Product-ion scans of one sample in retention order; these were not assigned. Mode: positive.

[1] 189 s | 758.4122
70.0216 : 9, 127.0539 : 6, 155.0529 : 13, 199.0846 : 12, 215.1173 : 13, 217.1118 : 21, 226.0977 : 8, 227.0825 : 32, 229.0983 : 8, 229.1347 : 56, 230.1381 : 6, 245.1095 : 14, 268.1484 : 9, 326.1952 : 6, 340.1505 : 10, 344.1705 : 100, 345.1732 : 19, 491.2456 : 8, 530.2936 : 10, 588.3011 : 28, 589.3030 : 13, 758.4133 : 9

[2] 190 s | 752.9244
215.1176 : 100, 216.1213 : 12, 226.0980 : 21, 229.1349 : 9, 316.1732 : 15, 340.1504 : 35, 341.1546 : 7, 409.2361 : 7, 425.2447 : 12, 453.2404 : 35, 454.2427 : 9, 522.2630 : 9, 537.2993 : 8, 540.2747 : 9, 620.3403 : 9, 625.3670 : 7, 635.3508 : 16, 636.3436 : 12, 638.3513 : 24, 639.3531 : 8, 653.3612 : 36, 654.3644 : 13

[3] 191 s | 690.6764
110.0357 : 9, 120.0469 : 12, 183.1242 : 10, 211.1227 : 14, 223.1347 : 28, 226.0977 : 13, 229.1346 : 100, 230.1382 : 13, 251.1320 : 55, 252.1342 : 9, 269.0902 : 11, 323.1590 : 13, 331.1496 : 22, 364.2238 : 16, 428.2069 : 52, 429.2083 : 14, 439.2856 : 38, 440.2888 : 10, 461.2812 : 24, 673.3421 : 10, 682.3508 : 9, 687.4023 : 9

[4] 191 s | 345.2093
70.0214 : 31, 86.0564 : 9, 110.0357 : 100, 111.0386 : 6, 116.0361 : 13, 138.0350 : 10, 166.0338 : 13, 178.1086 : 38, 179.1107 : 4, 183.1240 : 9, 206.1063 : 8, 211.1215 : 5, 214.1086 : 3, 223.1346 : 94, 224.1373 : 10, 229.1343 : 25, 233.1198 : 5, 234.1041 : 10, 251.1319 : 84, 252.1347 : 10, 261.1171 : 5, 330.1804 : 6

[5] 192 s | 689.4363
70.0216 : 6, 110.0358 : 10, 120.0469 : 4, 167.0545 : 5, 183.1244 : 8, 211.1219 : 8, 212.0815 : 8, 217.0609 : 10, 223.1347 : 26, 229.1346 : 100, 230.1379 : 14, 251.1322 : 33, 252.1346 : 5, 331.1502 : 4, 428.2076 : 7, 439.2855 : 14, 440.2438 : 5, 440.2877 : 4, 461.2816 : 10, 534.2164 : 8, 686.3976 : 4, 689.4359 : 17

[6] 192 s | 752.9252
70.0222 : 11, 120.0484 : 9, 183.1258 : 9, 215.1172 : 100, 216.1197 : 9, 217.1135 : 10, 226.0975 : 21, 229.1347 : 31, 230.0938 : 24, 244.1103 : 14, 316.1731 : 13, 331.1493 : 14, 340.1502 : 33, 344.1733 : 11, 428.2053 : 14, 453.2390 : 32, 560.3062 : 35, 635.3497 : 13, 638.3517 : 22, 653.3614 : 34, 654.3627 : 11, 750.4006 : 12

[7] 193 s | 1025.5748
245.0960 : 6, 342.1703 : 11, 355.1505 : 5, 373.1623 : 5, 427.2638 : 3, 455.2601 : 13, 456.2640 : 4, 472.2874 : 4, 486.2655 : 4, 555.3290 : 5, 583.3232 : 39, 584.3262 : 13, 653.4043 : 8, 654.4055 : 5, 682.3945 : 6, 781.4645 : 38, 782.4675 : 20, 783.4707 : 5, 827.4346 : 100, 828.4373 : 49, 829.4413 : 13, 1025.5731 : 40

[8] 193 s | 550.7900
70.0215 : 11, 133.0290 : 6, 136.0444 : 21, 155.0529 : 16, 183.1243 : 17, 213.0652 : 15, 217.1122 : 15, 230.0935 : 100, 231.0964 : 13, 235.1246 : 19, 240.1514 : 5, 245.1099 : 11, 252.1163 : 13, 263.1219 : 10, 337.2118 : 37, 338.2153 : 8, 360.1815 : 4, 365.2082 : 25, 366.2115 : 6, 399.1944 : 8

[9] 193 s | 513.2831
70.0214 : 12, 72.0376 : 5, 120.0468 : 15, 126.0221 : 4, 148.0309 : 5, 171.1226 : 33, 195.0895 : 8, 199.1204 : 8, 209.0703 : 6, 217.1121 : 16, 227.0826 : 7, 245.0956 : 100, 246.0992 : 12, 342.1699 : 30, 343.1734 : 7, 358.2017 : 10, 427.2642 : 14, 455.2598 : 34, 456.2629 : 10, 472.2868 : 16, 473.2903 : 5, 486.2665 : 8

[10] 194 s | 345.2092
70.0214 : 27, 86.0561 : 8, 110.0358 : 100, 111.0384 : 6, 116.0362 : 8, 138.0349 : 9, 166.0341 : 10, 178.1084 : 39, 179.1121 : 5, 183.1240 : 11, 206.1065 : 8, 211.1220 : 6, 214.1074 : 4, 223.1346 : 92, 224.1381 : 10, 229.1342 : 27, 234.1043 : 7, 251.1323 : 80, 252.1348 : 9, 261.1181 : 3, 330.1811 : 6

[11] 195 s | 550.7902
70.0215 : 14, 133.0289 : 7, 136.0443 : 23, 155.0528 : 16, 183.1242 : 19, 211.1220 : 4, 213.0651 : 15, 217.1117 : 15, 230.0933 : 100, 231.0962 : 11, 235.1246 : 18, 240.1514 : 5, 245.1096 : 13, 252.1159 : 12, 263.1212 : 10, 337.2115 : 39, 338.2147 : 9, 343.1434 : 6, 361.1544 : 17, 365.2076 : 24, 366.2110 : 6, 399.1938 : 7

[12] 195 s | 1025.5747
245.0962 : 7, 342.1707 : 11, 355.1519 : 5, 373.1614 : 5, 427.2644 : 4, 455.2595 : 15, 456.2633 : 4, 472.2876 : 6, 486.2655 : 6, 583.3228 : 41, 584.3260 : 14, 653.4020 : 9, 654.4025 : 5, 682.3930 : 10, 683.3948 : 5, 781.4641 : 39, 782.4669 : 18, 783.4728 : 5, 827.4335 : 100, 828.4360 : 52, 829.4405 : 13, 1025.5720 : 38

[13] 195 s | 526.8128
70.0216 : 11, 86.0563 : 9, 130.0328 : 7, 143.0874 : 3, 155.0529 : 5, 169.1067 : 6, 171.0862 : 5, 183.1243 : 5, 229.1344 : 100, 230.1375 : 13, 240.1392 : 3, 300.1562 : 4, 313.6788 : 8, 314.1805 : 4, 342.1914 : 5, 376.2083 : 5, 393.2166 : 4, 398.7368 : 5, 410.2434 : 5, 441.7569 : 11, 442.2586 : 6, 523.3318 : 6

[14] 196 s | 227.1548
69.0260 : 8, 72.0013 : 14, 84.0402 : 4, 86.0565 : 100, 87.0595 : 4, 98.0588 : 15, 112.0767 : 6, 113.0000 : 9, 114.0071 : 6, 114.0562 : 44, 126.0588 : 5, 154.1303 : 94, 155.1346 : 6, 170.0778 : 3, 182.0590 : 11, 182.1285 : 29, 199.1569 : 8, 227.1538 : 7

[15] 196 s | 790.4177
120.0469 : 9, 136.0443 : 8, 155.0529 : 13, 217.1121 : 7, 229.1347 : 62, 230.1377 : 9, 233.1088 : 16, 245.1099 : 9, 261.1061 : 21, 286.1609 : 29, 287.1645 : 5, 337.2120 : 5, 383.2201 : 100, 384.2227 : 25, 390.1728 : 6, 408.1844 : 10, 505.2403 : 6, 530.2949 : 16, 531.2980 : 6, 562.2646 : 6, 627.3495 : 6, 790.4176 : 83

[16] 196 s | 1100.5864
217.1125 : 7, 230.0937 : 16, 245.1111 : 8, 263.1225 : 6, 337.2121 : 25, 338.2136 : 5, 360.1823 : 7, 365.2094 : 44, 366.2123 : 9, 440.2448 : 6, 577.3001 : 6, 594.3239 : 100, 595.3245 : 36, 596.3265 : 7, 609.3403 : 14, 610.3438 : 6, 838.4503 : 33, 839.4528 : 17, 840.4529 : 4, 871.4766 : 17, 872.4778 : 8, 1100.5844 : 61

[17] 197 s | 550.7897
70.0215 : 11, 98.9376 : 10, 120.0466 : 8, 136.0442 : 18, 155.0535 : 10, 183.1239 : 18, 211.1210 : 10, 213.0651 : 9, 217.1120 : 13, 229.1350 : 20, 230.0934 : 52, 235.1246 : 11, 245.1100 : 9, 252.1162 : 9, 263.1227 : 11, 325.1316 : 16, 337.2122 : 20, 343.1428 : 34, 361.1542 : 100, 362.1581 : 15, 365.2071 : 14, 548.7955 : 7

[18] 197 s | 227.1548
72.0010 : 34, 86.0562 : 90, 98.0587 : 23, 112.0767 : 9, 112.9995 : 8, 114.0076 : 4, 114.0563 : 73, 126.0590 : 5, 154.1301 : 100, 155.1333 : 6, 164.1158 : 4, 181.1444 : 4, 182.0594 : 8, 182.1286 : 60, 183.1321 : 5, 199.1567 : 9, 225.1180 : 3, 227.1541 : 11

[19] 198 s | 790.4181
120.0470 : 9, 136.0443 : 9, 155.0529 : 13, 217.1122 : 8, 229.1347 : 64, 230.1377 : 9, 233.1088 : 18, 245.1102 : 9, 261.1067 : 22, 286.1608 : 30, 287.1646 : 6, 337.2119 : 5, 383.2197 : 100, 384.2231 : 22, 390.1729 : 6, 408.1841 : 9, 505.2411 : 5, 530.2950 : 14, 531.2971 : 6, 562.2656 : 6, 627.3502 : 5, 790.4182 : 78

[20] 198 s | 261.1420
86.0565 : 4, 91.0152 : 4, 103.0174 : 12, 105.0335 : 9, 112.9994 : 7, 114.0078 : 5, 114.0565 : 6, 120.0469 : 100, 121.0502 : 6, 132.0488 : 8, 170.0785 : 4, 188.1189 : 20, 216.1170 : 5

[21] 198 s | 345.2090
70.0213 : 30, 86.0564 : 11, 110.0356 : 100, 111.0390 : 5, 116.0367 : 9, 129.0703 : 4, 138.0351 : 11, 159.0643 : 5, 166.0350 : 7, 178.1082 : 32, 183.1237 : 10, 206.1059 : 8, 211.1214 : 5, 214.1082 : 6, 215.0585 : 5, 223.1346 : 98, 224.1377 : 10, 229.1342 : 26, 234.1048 : 6, 251.1319 : 85, 252.1348 : 12, 330.1797 : 7

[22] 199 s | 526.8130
70.0216 : 11, 86.0563 : 10, 143.0874 : 4, 155.0529 : 5, 169.1074 : 6, 171.0866 : 4, 183.1238 : 6, 229.1345 : 100, 230.1375 : 13, 240.1387 : 4, 313.6791 : 8, 314.1814 : 3, 336.1920 : 3, 342.1920 : 5, 376.2086 : 4, 393.2170 : 4, 398.7379 : 5, 410.2439 : 5, 441.7568 : 9, 442.2592 : 5, 523.3323 : 6, 524.3307 : 3

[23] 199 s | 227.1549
71.0416 : 5, 72.0008 : 40, 84.9993 : 4, 86.0564 : 100, 96.0411 : 4, 98.0591 : 23, 112.0772 : 14, 112.9984 : 9, 114.0566 : 67, 126.0575 : 5, 154.0367 : 4, 154.1303 : 93, 164.1175 : 4, 181.0706 : 4, 181.1466 : 4, 182.0583 : 35, 182.1287 : 42, 183.0658 : 5, 183.1320 : 4, 199.1559 : 9, 225.1182 : 10, 227.1571 : 9

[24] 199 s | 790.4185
70.0216 : 6, 120.0472 : 15, 136.0450 : 10, 155.0528 : 18, 183.1237 : 6, 217.1113 : 9, 229.1348 : 79, 230.1370 : 11, 233.1080 : 18, 244.1091 : 5, 245.1096 : 13, 261.1075 : 24, 262.1112 : 5, 286.1613 : 35, 383.2198 : 100, 384.2231 : 25, 390.1711 : 7, 408.1850 : 9, 530.2943 : 15, 531.2979 : 6, 627.3496 : 6, 790.4200 : 98

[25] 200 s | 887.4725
155.0527 : 4, 217.1124 : 10, 229.1348 : 29, 230.1377 : 4, 235.1246 : 4, 245.1097 : 11, 263.1218 : 9, 286.1609 : 12, 337.2115 : 6, 360.1817 : 8, 365.2080 : 6, 383.2198 : 100, 384.2228 : 21, 399.1940 : 6, 480.2778 : 5, 507.2563 : 3, 530.2934 : 5, 627.3497 : 37, 628.3526 : 14, 790.4167 : 3, 887.4702 : 8

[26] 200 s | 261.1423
84.9996 : 3, 86.0562 : 11, 91.0151 : 6, 103.0174 : 13, 105.0333 : 9, 112.9996 : 13, 114.0070 : 4, 114.0567 : 4, 120.0469 : 100, 121.0505 : 6, 132.0490 : 6, 170.0781 : 4, 188.1190 : 31

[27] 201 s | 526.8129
70.0216 : 11, 86.0563 : 10, 155.0531 : 6, 169.1073 : 7, 171.0862 : 5, 183.1239 : 6, 229.1344 : 100, 230.1376 : 13, 240.1397 : 4, 313.6790 : 8, 314.1802 : 4, 336.1910 : 4, 342.1919 : 4, 376.2090 : 4, 393.2187 : 3, 398.7352 : 5, 410.2455 : 4, 441.7563 : 9, 442.2579 : 5, 523.3328 : 5

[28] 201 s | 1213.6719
217.1123 : 4, 230.0937 : 10, 337.2125 : 17, 365.2086 : 32, 366.2123 : 6, 376.2146 : 4, 399.1950 : 4, 440.2443 : 4, 577.2971 : 5, 594.3240 : 100, 595.3273 : 30, 596.3304 : 7, 609.3400 : 13, 610.3425 : 5, 620.3450 : 4, 838.4505 : 32, 839.4523 : 15, 984.5613 : 16, 985.5640 : 10, 1001.5175 : 10, 1002.5184 : 6, 1213.6700 : 51

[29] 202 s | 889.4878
155.0528 : 5, 217.1123 : 12, 229.1346 : 34, 230.1377 : 4, 235.1246 : 5, 245.1098 : 11, 263.1222 : 10, 286.1611 : 15, 337.2122 : 3, 360.1816 : 8, 383.2200 : 100, 384.2231 : 22, 385.2253 : 3, 399.1945 : 6, 530.2947 : 6, 627.3501 : 30, 628.3533 : 12, 790.4175 : 3, 889.4865 : 13

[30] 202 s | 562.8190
70.0216 : 25, 118.0517 : 18, 120.0470 : 24, 171.1228 : 84, 199.0846 : 62, 199.1212 : 32, 217.1123 : 22, 227.0822 : 80, 229.0977 : 29, 245.1086 : 41, 292.1503 : 19, 326.1587 : 23, 342.1703 : 58, 344.1704 : 100, 345.1734 : 19, 358.2030 : 19, 427.2638 : 27, 455.2599 : 74, 456.2631 : 25, 472.2871 : 41, 486.2662 : 17, 555.3279 : 25

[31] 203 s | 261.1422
84.9996 : 4, 86.0560 : 14, 91.0140 : 5, 98.9379 : 33, 103.0180 : 13, 105.0330 : 11, 110.0352 : 7, 112.9995 : 14, 114.0558 : 4, 116.9517 : 16, 120.0472 : 100, 121.0500 : 7, 130.0343 : 5, 132.0493 : 8, 134.9655 : 11, 170.0771 : 4, 181.0503 : 5, 188.1184 : 35

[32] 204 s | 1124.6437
342.1699 : 11, 344.1711 : 11, 454.2246 : 5, 455.2594 : 14, 456.2632 : 3, 472.2359 : 9, 472.2870 : 5, 486.2661 : 4, 555.3293 : 4, 583.3220 : 45, 584.3248 : 14, 585.3277 : 4, 653.4022 : 9, 654.4062 : 4, 682.3947 : 7, 781.4647 : 51, 782.4664 : 22, 783.4678 : 7, 926.5037 : 100, 927.5065 : 49, 928.5073 : 17, 1124.6429 : 43

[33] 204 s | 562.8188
70.0210 : 41, 86.0565 : 25, 116.0359 : 25, 120.0472 : 43, 136.0447 : 34, 171.1227 : 93, 183.1242 : 26, 199.0848 : 69, 199.1208 : 34, 217.1129 : 40, 227.0817 : 99, 229.0985 : 48, 229.1338 : 53, 230.0950 : 26, 244.1097 : 30, 245.1077 : 54, 326.1573 : 25, 342.1702 : 65, 344.1694 : 100, 455.2595 : 81, 472.2866 : 49, 486.2701 : 26

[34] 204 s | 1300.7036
201.1000 : 6, 230.0941 : 9, 300.1776 : 12, 337.2126 : 15, 365.2085 : 30, 366.2122 : 6, 399.1943 : 6, 440.2436 : 4, 560.3050 : 5, 594.3237 : 100, 595.3267 : 33, 596.3278 : 6, 609.3381 : 11, 610.3409 : 6, 707.3763 : 4, 838.4502 : 30, 839.4515 : 14, 1001.5212 : 9, 1002.5145 : 5, 1071.5952 : 12, 1072.5969 : 7, 1300.7051 : 43

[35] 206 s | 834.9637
136.0447 : 64, 169.1069 : 20, 181.0720 : 42, 197.1048 : 21, 229.1346 : 85, 230.1362 : 12, 244.1101 : 9, 258.0907 : 12, 264.1179 : 9, 275.0856 : 21, 292.1138 : 100, 293.1173 : 19, 310.1987 : 13, 341.1704 : 10, 421.1643 : 66, 422.1667 : 14, 617.2926 : 10, 624.8755 : 29, 625.3781 : 26, 730.3777 : 17, 731.3755 : 10, 834.9642 : 40

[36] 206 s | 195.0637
83.0204 : 4, 98.0229 : 6, 109.0041 : 5, 110.0357 : 27, 123.0094 : 16, 138.0348 : 100, 139.0377 : 6, 154.0448 : 4, 195.0634 : 23

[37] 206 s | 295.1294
91.0152 : 4, 103.0177 : 10, 112.9995 : 13, 120.0470 : 100, 121.0504 : 7, 130.0328 : 17, 131.0397 : 5, 205.0789 : 4, 222.1069 : 15

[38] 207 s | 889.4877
155.0528 : 5, 217.1117 : 12, 229.1342 : 32, 230.1380 : 5, 235.1248 : 5, 245.1103 : 13, 263.1221 : 9, 286.1599 : 13, 360.1804 : 7, 365.2104 : 3, 383.2201 : 100, 384.2231 : 22, 399.1947 : 7, 530.2930 : 6, 627.3497 : 31, 628.3533 : 12, 629.3531 : 3, 661.3318 : 3, 790.4167 : 3, 889.4853 : 14

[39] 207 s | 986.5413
183.1241 : 8, 211.1219 : 7, 217.1119 : 10, 235.1243 : 6, 245.1107 : 12, 263.1221 : 10, 337.2123 : 35, 338.2157 : 8, 360.1815 : 11, 365.2080 : 65, 366.2117 : 15, 480.2766 : 100, 481.2797 : 25, 482.2900 : 21, 609.3373 : 13, 610.3412 : 6, 627.3508 : 6, 724.4058 : 35, 725.4072 : 14, 726.4194 : 8, 871.4748 : 9, 986.5392 : 40

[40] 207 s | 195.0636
83.0200 : 7, 98.0218 : 5, 109.0037 : 3, 110.0354 : 27, 123.0093 : 15, 138.0350 : 100, 139.0378 : 5, 154.0454 : 4, 195.0637 : 25

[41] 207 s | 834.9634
136.0440 : 55, 169.1057 : 24, 181.0721 : 24, 197.1038 : 17, 211.1218 : 32, 229.1340 : 100, 230.1387 : 17, 244.1111 : 21, 275.0874 : 19, 292.1144 : 75, 293.1155 : 15, 341.1719 : 26, 342.1716 : 29, 360.1830 : 15, 421.1649 : 48, 428.2042 : 16, 505.2434 : 17, 604.3173 : 27, 605.3209 : 18, 624.8749 : 22, 625.3747 : 16, 834.9634 : 30

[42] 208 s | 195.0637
83.0201 : 10, 98.0219 : 5, 109.0039 : 5, 110.0358 : 27, 123.0098 : 14, 138.0351 : 100, 139.0379 : 8, 150.9404 : 5, 154.0451 : 4, 195.0639 : 30

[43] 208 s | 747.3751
70.0218 : 8, 86.0558 : 7, 116.0362 : 6, 136.0453 : 6, 183.1242 : 4, 211.1224 : 5, 229.1343 : 4, 233.1087 : 100, 234.1119 : 17, 261.1062 : 47, 262.1093 : 9, 279.1179 : 9, 346.2034 : 3, 372.1811 : 12, 376.1774 : 23, 377.1790 : 5, 441.2421 : 3, 469.2396 : 12, 470.2426 : 4, 604.3107 : 5

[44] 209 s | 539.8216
70.0214 : 16, 86.0561 : 10, 98.0590 : 4, 110.0346 : 9, 112.0770 : 5, 120.0467 : 8, 129.0708 : 9, 136.0450 : 7, 153.0734 : 6, 155.0534 : 8, 159.0643 : 5, 169.1061 : 24, 183.1248 : 6, 197.1052 : 24, 229.1345 : 100, 230.1367 : 11, 303.6745 : 4, 338.2077 : 4, 355.2021 : 6, 365.2446 : 6, 441.7577 : 4, 493.2834 : 6

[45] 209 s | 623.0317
183.1237 : 5, 289.9294 : 8, 290.9122 : 5, 291.9245 : 5, 311.9332 : 5, 331.9420 : 15, 333.9386 : 5, 351.9497 : 11, 353.9456 : 6, 373.9548 : 5, 393.9629 : 24, 395.9591 : 5, 413.9690 : 16, 415.9653 : 14, 455.9814 : 21, 457.9780 : 7, 475.9883 : 25, 477.9850 : 40, 540.0028 : 100, 541.0063 : 9, 558.0148 : 32, 623.0317 : 91

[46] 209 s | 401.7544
70.0215 : 22, 86.0558 : 15, 110.0359 : 40, 120.0471 : 11, 129.0698 : 16, 141.0716 : 10, 159.0636 : 15, 166.0336 : 27, 183.1241 : 14, 211.1213 : 10, 217.1118 : 8, 223.1345 : 30, 229.1341 : 57, 233.1181 : 10, 234.1039 : 28, 237.1151 : 13, 251.1320 : 100, 252.1341 : 11, 261.1171 : 14, 364.2242 : 50, 365.2283 : 9, 376.1883 : 26

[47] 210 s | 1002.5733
136.0445 : 5, 155.0533 : 4, 213.1380 : 8, 217.1121 : 8, 229.1348 : 26, 245.1100 : 8, 286.1610 : 11, 376.2140 : 6, 383.2202 : 100, 384.2232 : 23, 399.1949 : 7, 408.1852 : 6, 473.2720 : 5, 530.2949 : 6, 592.3481 : 4, 620.3444 : 7, 627.3500 : 41, 628.3538 : 17, 629.3560 : 4, 790.4172 : 15, 791.4207 : 7, 1002.5726 : 25

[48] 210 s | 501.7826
70.0214 : 18, 86.0565 : 16, 120.0468 : 11, 127.0546 : 8, 136.0443 : 39, 155.0531 : 26, 183.1247 : 10, 185.1402 : 53, 186.1429 : 7, 213.1377 : 28, 217.1120 : 35, 229.1344 : 100, 230.1369 : 13, 233.1084 : 11, 245.1097 : 27, 261.1062 : 14, 286.1607 : 23, 376.2157 : 6, 383.2192 : 45, 384.2220 : 10, 399.1947 : 14, 408.1839 : 9

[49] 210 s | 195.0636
70.0215 : 4, 83.0193 : 6, 98.0222 : 4, 109.0033 : 5, 110.0356 : 25, 123.0096 : 15, 138.0351 : 100, 139.0376 : 4, 154.0439 : 5, 195.0635 : 23

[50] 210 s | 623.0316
269.9214 : 6, 287.9322 : 5, 289.9285 : 8, 290.9128 : 5, 311.9337 : 5, 329.9464 : 6, 331.9414 : 15, 351.9500 : 10, 353.9441 : 5, 373.9551 : 5, 393.9628 : 27, 395.9580 : 5, 413.9700 : 15, 415.9652 : 16, 455.9817 : 21, 457.9787 : 8, 475.9886 : 24, 477.9844 : 41, 540.0038 : 100, 541.0056 : 10, 558.0159 : 36, 623.0312 : 91

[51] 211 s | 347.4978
70.0217 : 38, 72.0384 : 11, 84.0408 : 22, 86.0565 : 51, 107.0125 : 14, 110.0357 : 100, 116.0377 : 9, 120.0463 : 27, 129.0686 : 16, 136.0439 : 78, 147.0157 : 17, 166.0361 : 10, 178.1092 : 18, 183.1232 : 12, 195.0626 : 12, 223.1343 : 60, 224.1396 : 11, 229.1334 : 15, 234.1107 : 10, 251.1318 : 44, 326.0882 : 11, 333.1388 : 10

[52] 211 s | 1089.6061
201.1006 : 9, 217.1124 : 5, 229.1349 : 23, 245.1097 : 6, 286.1614 : 10, 300.1777 : 22, 301.1819 : 3, 383.2201 : 100, 384.2230 : 22, 399.1938 : 7, 408.1839 : 5, 463.2498 : 9, 530.2946 : 5, 560.3055 : 7, 627.3504 : 51, 628.3529 : 19, 629.3554 : 4, 707.3776 : 11, 708.3818 : 5, 790.4152 : 14, 791.4188 : 6, 1089.6053 : 29

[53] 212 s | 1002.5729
136.0443 : 5, 213.1378 : 7, 217.1124 : 7, 229.1345 : 24, 245.1106 : 8, 286.1606 : 10, 376.2138 : 6, 383.2198 : 100, 384.2235 : 24, 388.1803 : 4, 399.1950 : 7, 408.1843 : 7, 473.2715 : 5, 530.2937 : 7, 592.3476 : 5, 620.3441 : 8, 627.3497 : 42, 628.3528 : 17, 629.3560 : 4, 790.4166 : 15, 791.4197 : 8, 1002.5724 : 25

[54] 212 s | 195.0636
70.0211 : 3, 83.0195 : 7, 98.0231 : 4, 109.0039 : 6, 110.0354 : 27, 123.0092 : 20, 124.0779 : 4, 138.0351 : 100, 139.0369 : 6, 154.0429 : 5, 195.0637 : 29

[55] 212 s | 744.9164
70.0214 : 11, 155.0529 : 6, 169.1068 : 63, 170.1093 : 7, 183.1241 : 8, 197.1049 : 19, 211.1222 : 7, 229.1344 : 100, 230.1388 : 14, 310.2001 : 9, 338.1224 : 44, 339.1260 : 8, 409.2003 : 42, 410.2047 : 11, 437.1964 : 65, 438.2007 : 15, 550.2835 : 14, 607.3073 : 8, 624.8777 : 9, 625.3762 : 10, 686.4012 : 9, 687.4012 : 6

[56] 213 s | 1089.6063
201.1009 : 9, 217.1118 : 4, 229.1347 : 25, 245.1086 : 6, 286.1616 : 9, 300.1777 : 21, 383.2198 : 100, 384.2241 : 21, 399.1941 : 7, 408.1832 : 5, 463.2498 : 10, 530.2955 : 5, 560.3057 : 7, 627.3499 : 52, 628.3522 : 19, 629.3551 : 4, 679.3842 : 3, 707.3780 : 12, 708.3810 : 5, 790.4182 : 14, 791.4246 : 6, 1089.6040 : 28

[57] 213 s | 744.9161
70.0215 : 17, 129.0701 : 6, 169.1067 : 69, 183.1245 : 9, 197.1049 : 18, 211.1241 : 9, 229.1341 : 100, 230.1379 : 15, 245.1049 : 7, 310.1993 : 7, 338.1236 : 47, 339.1257 : 8, 409.2007 : 43, 410.2032 : 8, 437.1962 : 62, 438.1988 : 19, 550.2858 : 17, 551.2847 : 8, 607.3078 : 7, 625.3784 : 10, 686.4014 : 10, 687.3992 : 7

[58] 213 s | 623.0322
125.9582 : 5, 183.1251 : 4, 269.9206 : 5, 289.9278 : 7, 291.9223 : 4, 309.9373 : 4, 329.9461 : 6, 331.9412 : 13, 351.9500 : 8, 353.9449 : 6, 373.9542 : 5, 393.9619 : 25, 413.9698 : 16, 415.9648 : 15, 455.9814 : 19, 457.9775 : 6, 475.9881 : 24, 477.9856 : 42, 540.0037 : 100, 541.0068 : 11, 558.0145 : 35, 623.0317 : 98

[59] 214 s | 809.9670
70.0215 : 4, 183.1246 : 4, 195.0896 : 4, 197.1050 : 4, 200.1162 : 4, 211.1232 : 4, 228.1151 : 4, 229.1353 : 7, 230.0939 : 4, 245.0964 : 5, 263.1216 : 31, 264.1264 : 5, 308.1821 : 4, 360.1812 : 100, 361.1852 : 25, 362.1899 : 3, 459.2534 : 4, 638.3511 : 7

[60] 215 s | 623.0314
110.0356 : 5, 125.9583 : 4, 269.9195 : 4, 287.9329 : 4, 289.9280 : 8, 290.9134 : 5, 291.9238 : 5, 331.9424 : 13, 351.9479 : 9, 353.9452 : 5, 373.9554 : 5, 393.9627 : 21, 413.9691 : 15, 415.9658 : 13, 455.9817 : 19, 457.9764 : 5, 475.9894 : 22, 477.9841 : 36, 540.0031 : 100, 541.0048 : 10, 558.0137 : 30, 623.0311 : 84

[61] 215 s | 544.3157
70.0222 : 25, 86.0562 : 31, 110.0363 : 43, 116.0364 : 93, 120.0473 : 36, 127.0547 : 62, 136.0466 : 21, 155.0528 : 100, 159.0632 : 21, 183.1249 : 49, 211.1234 : 36, 217.1131 : 22, 223.1329 : 20, 229.1332 : 45, 245.1082 : 16, 251.1323 : 28, 279.1267 : 19, 302.1349 : 15, 348.1909 : 62, 392.2221 : 38, 461.2815 : 41, 462.2849 : 18

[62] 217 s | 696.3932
70.0210 : 12, 86.0565 : 9, 120.0472 : 13, 183.0887 : 9, 195.0898 : 8, 197.1049 : 9, 200.1163 : 49, 211.1225 : 7, 217.1129 : 9, 228.1138 : 14, 229.1335 : 10, 245.0949 : 100, 246.0994 : 10, 342.1703 : 24, 427.2646 : 9, 455.2609 : 20, 472.2858 : 10, 555.3291 : 8, 583.3218 : 37, 584.3231 : 15, 638.3528 : 17, 639.3550 : 8

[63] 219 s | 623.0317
269.9203 : 4, 287.9325 : 5, 289.9277 : 8, 290.9117 : 5, 329.9460 : 5, 331.9414 : 14, 351.9494 : 11, 353.9438 : 4, 373.9546 : 5, 393.9615 : 23, 395.9590 : 5, 413.9692 : 16, 415.9638 : 11, 455.9814 : 19, 457.9784 : 7, 475.9884 : 23, 477.9849 : 37, 540.0037 : 100, 541.0065 : 10, 558.0150 : 30, 559.0189 : 4, 623.0320 : 88

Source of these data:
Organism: Paenibacillus
Acquired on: impact HD
Study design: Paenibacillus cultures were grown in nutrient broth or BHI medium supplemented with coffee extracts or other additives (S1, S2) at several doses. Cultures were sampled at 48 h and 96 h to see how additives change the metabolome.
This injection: treatment: coffee extract; medium: BHI; time: 96 h; material: bacterial culture extract
Dataset: Paenibacillus spp with coffee extracts Pilot 1
Tags: Paenibacillus, Coffee
Accession: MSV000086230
